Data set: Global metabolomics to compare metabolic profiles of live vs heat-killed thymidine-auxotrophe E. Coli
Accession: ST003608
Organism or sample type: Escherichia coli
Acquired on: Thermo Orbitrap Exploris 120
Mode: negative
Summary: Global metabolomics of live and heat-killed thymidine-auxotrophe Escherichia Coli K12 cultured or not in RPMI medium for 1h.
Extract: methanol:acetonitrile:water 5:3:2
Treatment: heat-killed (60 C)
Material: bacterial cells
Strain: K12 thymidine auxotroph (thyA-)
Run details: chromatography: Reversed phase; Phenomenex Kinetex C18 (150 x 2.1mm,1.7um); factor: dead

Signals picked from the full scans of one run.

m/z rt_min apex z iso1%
824.647 3.63 1.1e5 - -
677.588 3.63 3.0e5 - -
134.897 3.63 2.5e5 - -
422.150 3.63 1.9e5 - -
834.578 3.63 1.9e5 1 48
815.493 3.63 1.8e5 - -
702.540 3.63 1.4e5 - -
169.389 3.63 1.2e5 - -
821.567 3.63 1.1e5 - -
407.060 3.63 1.0e5 - -
592.336 3.63 9.2e4 - -
705.550 3.63 9.0e4 - -
469.283 3.63 8.1e4 - -
650.521 3.64 4.5e5 - -
367.273 3.64 4.4e5 - -
525.374 3.64 4.4e5 - -
583.399 3.64 2.3e5 - -
381.240 3.64 2.0e5 - -
127.341 3.64 1.7e5 - -
509.394 3.64 1.3e5 - -
734.435 3.64 1.2e5 - -
336.966 3.64 1.0e5 - -
694.548 3.64 1.0e5 - -
773.634 3.64 8.3e4 - -
497.129 3.64 7.7e4 - -
519.275 3.64 7.1e4 - -
132.868 3.64 6.9e4 - -
537.394 3.64 2.7e5 1 47
725.498 3.64 2.4e5 - -
110.899 3.64 2.1e5 - -
827.566 3.64 1.9e5 - -
157.863 3.64 1.3e5 - -
175.080 3.64 8.0e4 - -
382.263 3.64 7.9e4 - -
339.231 3.64 7.7e4 - -
692.254 3.64 7.6e4 - -
202.997 3.64 6.8e4 - -
471.274 3.65 1.1e5 - -
755.546 3.65 9.2e4 - -
429.245 3.65 9.0e4 - -
691.529 3.65 8.1e4 - -
509.323 3.65 8.1e4 - -
159.939 3.65 3.5e5 - -
615.371 3.65 1.4e5 - -
114.949 3.65 9.2e4 - -
706.584 3.66 2.6e5 - -
136.026 3.66 1.4e5 - -
630.370 3.66 1.1e5 - -
798.558 3.66 1.0e5 - -
662.477 3.66 9.5e4 - -
415.292 3.66 7.5e4 - -
444.261 3.66 2.4e5 - -
156.945 3.66 2.3e5 - -
91.317 3.66 1.8e5 - -
159.942 3.66 9.5e4 - -
420.152 3.67 3.2e5 - -
445.256 3.67 2.8e5 - -
277.068 3.67 1.4e5 - -
419.169 3.67 1.1e5 - -
315.254 3.67 9.3e4 - -
149.905 3.67 7.8e4 - -
125.900 3.67 1.9e5 - -
761.533 3.67 8.1e4 - -
369.268 3.68 4.1e5 - -
344.170 3.68 2.2e5 - -
91.317 3.68 1.7e5 - -
529.297 3.68 1.2e5 - -
793.401 3.68 1.0e5 - -
351.069 3.68 1.0e5 - -
425.213 3.68 8.6e4 - -
760.511 3.68 2.0e5 - -
311.981 3.68 1.1e5 - -
465.307 3.68 8.2e4 - -
730.504 3.68 2.6e5 1 45
611.384 3.68 1.8e5 - -
701.539 3.68 1.7e5 - -
781.568 3.68 1.7e5 - -
689.567 3.68 1.2e5 - -
686.477 3.68 1.2e5 - -
365.251 3.69 3.2e5 - -
444.261 3.69 1.7e5 - -
728.524 3.69 1.7e5 - -
335.021 3.69 3.7e5 - -
759.508 3.69 3.6e5 - -
690.508 3.69 1.9e5 - -
453.271 3.69 1.6e5 - -
397.235 3.69 1.6e5 - -
467.232 3.69 1.6e5 - -
755.654 3.69 1.1e5 - -
178.038 3.69 1.1e5 - -
731.606 3.70 4.4e5 - -
674.477 3.70 3.9e5 1 53
702.508 3.70 3.2e5 1 42
329.288 3.70 2.1e5 - -
407.266 3.70 1.9e5 - -
724.582 3.70 1.9e5 - -
746.452 3.70 1.6e5 - -
611.329 3.70 1.3e5 - -
525.201 3.70 1.0e5 - -
772.467 3.70 8.7e4 - -
118.927 3.70 6.3e5 - -
730.540 3.70 5.6e5 1 42
375.070 3.70 3.4e5 - -
365.164 3.70 2.7e5 - -
660.461 3.70 1.9e5 - -
200.986 3.70 1.8e5 - -
725.585 3.70 1.8e5 - -
87.009 3.70 1.7e5 - -
723.579 3.70 1.6e5 - -
351.231 3.70 1.6e5 - -
436.242 3.70 1.5e5 - -
800.592 3.70 1.5e5 - -
349.073 3.70 1.2e5 - -
81.847 3.70 1.2e5 - -
555.356 3.70 1.2e5 - -
835.582 3.70 1.0e5 - -
767.663 3.70 1.0e5 - -
82.293 3.70 8.4e4 - -
232.925 3.71 6.0e5 - -
467.287 3.71 5.8e5 1 27
730.602 3.71 5.0e5 - -
88.004 3.71 4.1e5 - -
132.954 3.71 4.0e5 - -
756.554 3.71 3.5e5 1 44
728.595 3.71 3.3e5 - -
128.035 3.71 3.1e5 - -
288.073 3.71 3.0e5 - -
792.574 3.71 2.5e5 - -
468.136 3.71 2.4e5 - -
726.589 3.71 2.3e5 - -
292.892 3.71 2.3e5 - -
215.033 3.71 2.0e5 - -
167.837 3.71 1.9e5 - -
174.887 3.71 1.9e5 - -
753.647 3.71 1.7e5 - -
727.632 3.71 1.6e5 - -
171.048 3.71 1.6e5 - -
82.070 3.71 1.6e5 - -
99.926 3.71 1.5e5 - -
401.130 3.71 1.4e5 - -
721.572 3.71 1.3e5 - -
140.986 3.71 1.3e5 - -
301.095 3.71 1.2e5 - -
770.571 3.71 1.1e5 - -
256.059 3.71 7.9e4 - -
165.019 3.71 6.1e5 - -
96.922 3.71 6.1e5 - -
137.892 3.71 6.0e5 - -
796.588 3.71 5.8e5 1 21
353.032 3.71 5.2e5 - -
794.581 3.71 4.6e5 1 58
470.152 3.71 4.2e5 - -
417.341 3.71 3.3e5 1 23
75.009 3.71 3.3e5 - -
425.186 3.71 3.3e5 - -
568.364 3.71 3.2e5 2 66
450.256 3.71 3.2e5 - -
729.599 3.71 3.0e5 - -
452.278 3.71 3.0e5 - -
617.482 3.71 3.0e5 1 51
172.958 3.71 2.9e5 - -
268.059 3.71 2.8e5 - -
355.029 3.71 2.5e5 - -
103.040 3.71 2.3e5 - -
341.109 3.71 2.3e5 - -
727.592 3.71 2.3e5 - -
478.294 3.71 2.1e5 - -
154.881 3.71 2.1e5 - -
366.222 3.71 1.9e5 - -
641.572 3.71 1.9e5 - -
174.042 3.71 1.9e5 - -
263.950 3.71 1.8e5 - -
449.249 3.71 1.7e5 - -
463.265 3.71 1.6e5 - -
221.067 3.71 1.6e5 - -
704.593 3.71 1.5e5 - -
722.575 3.71 1.4e5 - -
118.970 3.71 1.4e5 - -
790.566 3.71 1.3e5 - -
779.567 3.71 1.3e5 - -
280.974 3.71 1.2e5 - -
350.109 3.71 1.2e5 - -
215.092 3.71 1.2e5 - -
791.570 3.71 1.1e5 - -
245.103 3.71 1.1e5 - -
371.138 3.71 1.1e5 - -
77.955 3.71 9.4e4 - -
216.051 3.71 8.3e4 - -
208.935 3.72 5.7e5 - -
152.884 3.72 5.5e5 - -
150.887 3.72 5.0e5 - -
331.284 3.72 3.8e5 - -
435.044 3.72 2.9e5 - -
449.295 3.72 2.9e5 - -
210.931 3.72 2.7e5 - -
208.845 3.72 2.7e5 - -
547.422 3.72 2.5e5 - -
164.839 3.72 2.2e5 - -
464.278 3.72 2.0e5 - -
437.042 3.72 1.8e5 - -
175.043 3.72 1.7e5 - -
145.033 3.72 1.7e5 - -
201.077 3.72 1.6e5 - -
286.772 3.72 1.5e5 - -
773.634 3.72 1.3e5 - -
189.059 3.72 9.7e4 - -
231.088 3.72 9.6e4 - -
242.073 3.72 9.5e4 - -
239.094 3.72 3.4e5 - -
210.842 3.72 3.3e5 - -
166.994 3.72 2.9e5 - -
281.129 3.72 2.2e5 - -
579.358 3.72 2.1e5 - -
121.030 3.72 1.7e5 - -
161.028 3.72 1.6e5 - -
169.016 3.72 1.5e5 - -
403.325 3.72 1.3e5 - -
97.328 3.72 1.3e5 - -
207.106 3.72 1.2e5 - -
219.088 3.72 1.2e5 - -
85.029 3.72 1.1e5 - -
259.119 3.72 1.0e5 - -
461.349 3.72 9.7e4 - -
315.181 3.72 9.6e4 - -
96.020 3.72 8.8e4 - -
429.214 3.72 6.8e5 - -
361.278 3.72 2.4e5 - -
328.757 3.72 2.4e5 - -
167.837 3.72 2.1e5 - -
284.775 3.72 2.1e5 - -
134.891 3.72 1.9e5 - -
565.227 3.72 1.7e5 - -
100.991 3.72 1.1e5 - -
229.072 3.72 1.1e5 - -
171.832 3.72 8.7e4 - -
189.077 3.72 7.5e4 - -
187.098 3.73 4.7e5 - -
195.906 3.73 3.5e5 - -
122.072 3.73 2.8e5 - -
173.082 3.73 2.3e5 - -
169.834 3.73 2.1e5 - -
272.795 3.73 1.9e5 - -
119.947 3.73 1.6e5 - -
192.911 3.73 1.3e5 - -
339.003 3.73 1.2e5 - -
282.778 3.73 1.1e5 - -
203.092 3.73 1.0e5 - -
201.113 3.73 1.0e5 - -
308.099 3.73 9.6e4 - -
330.754 3.73 8.5e4 - -
270.798 3.73 6.3e5 - -
266.804 3.73 5.6e5 - -
164.840 3.73 4.3e5 - -
326.760 3.73 2.8e5 - -
165.837 3.73 2.3e5 - -
138.971 3.73 2.0e5 - -
187.061 3.73 1.6e5 - -
324.763 3.73 1.5e5 - -
386.715 3.73 1.5e5 - -
502.633 3.73 1.5e5 - -
444.674 3.73 1.5e5 - -
560.591 3.73 1.3e5 - -
446.671 3.73 1.1e5 - -
159.066 3.73 1.1e5 - -
173.046 3.73 1.0e5 - -
342.733 3.73 1.0e5 - -
239.905 3.73 1.0e5 - -
212.104 3.73 1.0e5 - -
203.056 3.73 1.0e5 - -
562.588 3.73 1.0e5 - -
211.127 3.73 8.8e4 - -
198.954 3.73 8.5e4 - -
185.118 3.73 8.4e4 - -
402.689 3.73 7.9e4 - -
161.914 3.73 7.3e4 - -
400.692 3.73 7.1e4 - -
641.091 3.73 7.0e4 - -
578.563 3.73 6.2e4 - -
162.842 3.74 4.9e5 - -
316.890 3.74 2.1e5 - -
166.835 3.74 1.5e5 - -
442.677 3.74 1.5e5 - -
223.020 3.74 1.4e5 - -
228.125 3.74 1.3e5 - -
500.636 3.74 1.2e5 - -
166.837 3.74 1.1e5 - -
269.249 3.74 1.0e5 - -
460.648 3.74 9.6e4 - -
458.651 3.74 8.3e4 - -
234.976 3.74 7.3e4 - -
558.595 3.74 7.0e4 - -
440.680 3.74 6.8e4 - -
202.946 3.74 6.3e4 - -
256.922 3.74 6.8e5 - -
354.861 3.74 6.4e5 - -
298.878 3.74 6.4e5 - -
254.927 3.74 5.6e5 - -
237.916 3.74 5.1e5 - -
516.956 3.74 3.7e5 1 26
239.911 3.74 3.3e5 - -
291.903 3.74 3.3e5 - -
356.858 3.74 3.3e5 - -
294.896 3.74 3.1e5 - -
272.893 3.74 2.9e5 - -
163.840 3.74 2.7e5 - -
274.889 3.74 2.6e5 - -
156.991 3.74 2.3e5 - -
354.852 3.74 1.9e5 - -
293.900 3.74 1.5e5 - -
145.051 3.74 1.5e5 - -
527.208 3.74 1.2e5 - -
234.920 3.74 9.9e4 - -
299.878 3.74 8.6e4 - -
173.064 3.74 7.2e4 - -
435.000 3.74 6.3e4 - -
227.015 3.74 5.3e4 - -
179.944 3.75 6.6e5 - -
216.919 3.75 5.4e5 - -
132.953 3.75 3.5e5 - -
138.890 3.75 3.0e5 - -
161.046 3.75 2.0e5 - -
72.993 3.75 1.8e5 - -
525.211 3.75 1.5e5 - -
215.921 3.75 1.4e5 - -
204.051 3.75 9.5e4 - -
261.026 3.75 9.0e4 - -
215.129 3.75 8.7e4 - -
73.029 3.75 8.1e4 - -
89.024 3.75 5.9e5 - -
339.012 3.75 5.0e5 - -
201.893 3.75 4.4e5 - -
404.208 3.75 2.9e5 - -
303.036 3.75 2.6e5 - -
323.042 3.75 2.4e5 - -
181.940 3.75 2.1e5 - -
174.954 3.75 2.1e5 - -
117.019 3.75 2.1e5 - -
341.009 3.75 1.9e5 - -
420.972 3.75 1.6e5 - -
171.103 3.75 1.5e5 - -
242.176 3.75 1.3e5 - -
85.008 3.75 1.3e5 - -
628.749 3.75 1.0e5 - -
359.019 3.75 9.8e4 - -
243.160 3.75 9.3e4 - -
511.182 3.75 6.9e4 - -
688.715 3.75 6.5e4 - -
147.030 3.75 4.8e4 - -
123.969 3.76 5.6e5 - -
387.000 3.76 4.7e5 - -
325.038 3.76 4.4e5 - -
402.849 3.76 4.4e5 1 29
324.872 3.76 4.2e5 1 21
260.914 3.76 3.9e5 - -
305.032 3.76 3.8e5 - -
264.905 3.76 3.7e5 - -
124.966 3.76 3.6e5 - -
242.903 3.76 3.6e5 - -
606.747 3.76 3.3e5 1 48
243.069 3.76 2.9e5 - -
119.924 3.76 2.9e5 - -
524.779 3.76 2.9e5 1 37
546.780 3.76 2.5e5 1 41
125.900 3.76 2.3e5 - -
103.004 3.76 2.2e5 - -
528.936 3.76 2.2e5 - -
386.836 3.76 2.0e5 - -
226.943 3.76 1.9e5 - -
263.909 3.76 1.3e5 - -
690.712 3.76 1.3e5 - -
381.847 3.76 1.2e5 - -
748.682 3.76 1.2e5 - -
168.972 3.76 1.1e5 - -
482.806 3.76 1.1e5 - -
246.949 3.76 1.1e5 - -
444.971 3.76 1.0e5 - -
668.876 3.76 9.9e4 - -
411.257 3.76 9.4e4 - -
212.877 3.76 9.1e4 - -
120.923 3.76 9.0e4 - -
302.870 3.76 8.7e4 - -
350.777 3.76 7.9e4 - -
586.741 3.76 6.7e4 - -
412.729 3.76 5.1e4 - -
285.083 3.76 3.9e5 - -
234.859 3.76 2.8e5 - -
280.866 3.76 2.5e5 1 21
292.818 3.76 1.7e5 - -
385.004 3.76 1.5e5 - -
424.797 3.76 1.3e5 - -
352.774 3.76 1.2e5 - -
622.716 3.76 1.2e5 - -
470.854 3.76 1.2e5 - -
450.847 3.76 1.1e5 - -
711.098 3.76 1.1e5 - -
750.679 3.76 9.6e4 - -
301.040 3.76 8.8e4 - -
342.828 3.76 7.5e4 - -
422.968 3.76 6.9e4 - -
524.944 3.76 6.7e4 - -
